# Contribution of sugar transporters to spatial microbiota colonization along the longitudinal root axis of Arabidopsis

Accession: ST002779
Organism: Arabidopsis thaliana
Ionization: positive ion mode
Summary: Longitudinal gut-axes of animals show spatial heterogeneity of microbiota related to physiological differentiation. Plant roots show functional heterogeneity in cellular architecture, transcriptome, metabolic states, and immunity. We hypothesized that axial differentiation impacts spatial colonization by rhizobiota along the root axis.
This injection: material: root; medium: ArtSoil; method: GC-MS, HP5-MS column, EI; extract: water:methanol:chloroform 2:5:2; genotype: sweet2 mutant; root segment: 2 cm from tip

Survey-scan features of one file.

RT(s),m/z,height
1499,157.1,1.1e3
1501,145.9,1.0e3
1503,150.9,1.4e3
1508,157.0,1.3e3
1510,95.0,1.4e3
1512,190.0,1.4e3
1513,97.9,1.0e3
1515,125.0,1.5e3
1517,127.9,1.1e3
1517,165.8,2.1e3
1517,156.1,2.2e3
1518,158.0,2.8e3
1518,156.8,1.8e3
1521,118.0,1.5e3
1524,165.8,1.9e3
1524,111.0,1.2e3
1525,190.0,1.2e3
1525,97.9,9.7e2
1525,145.9,1.0e3
1529,111.0,1.2e3
1530,146.0,1.3e3
1534,222.0,1.3e3
1534,156.9,1.2e3
1535,295.0,1.7e3
1535,369.1,1.1e3
1537,313.0,1.2e3
1538,165.8,2.4e3
1538,158.9,1.1e3
1539,111.0,1.2e3
1539,183.0,1.0e3
1540,145.9,1.1e3
1543,189.9,1.2e3
1547,204.0,9.6e2
1548,125.0,1.4e3
1548,121.0,1.3e3
1549,429.1,6.7e3
1549,222.0,3.7e3
1549,156.8,1.7e3
1549,415.0,1.5e3
1549,400.9,1.4e3
1550,295.1,4.2e3
1550,430.1,3.2e3
1550,503.1,1.9e3
1550,279.0,9.8e2
1550,504.1,1.1e3
1550,431.1,2.1e3
1550,369.1,2.0e3
1550,338.9,9.9e2
1552,95.0,1.2e3
1552,158.0,2.7e3
1553,146.0,1.2e3
1554,156.8,1.6e3
1555,159.0,1.1e3
1555,316.2,4.1e3
1555,158.8,1.5e3
1557,175.0,2.5e3
1557,317.0,1.0e3
1557,166.9,1.0e3
1559,83.0,1.3e3
1561,190.0,1.3e3
1561,145.9,1.1e3
1565,146.0,9.9e2
1566,158.8,1.3e3
1571,156.9,1.3e3
1573,165.8,1.8e3
1573,145.9,1.0e3
1574,156.9,1.0e3
1575,104.0,1.2e3
1580,101.9,1.2e3
1581,125.0,1.4e3
1588,157.1,9.6e2
1592,156.8,1.4e3
1596,166.9,1.1e3
1597,157.0,1.0e3
1601,183.1,1.5e3
1602,204.0,1.1e3
1603,166.9,1.0e3
1604,165.8,1.9e3
1613,165.8,2.1e3
1613,158.1,1.9e3
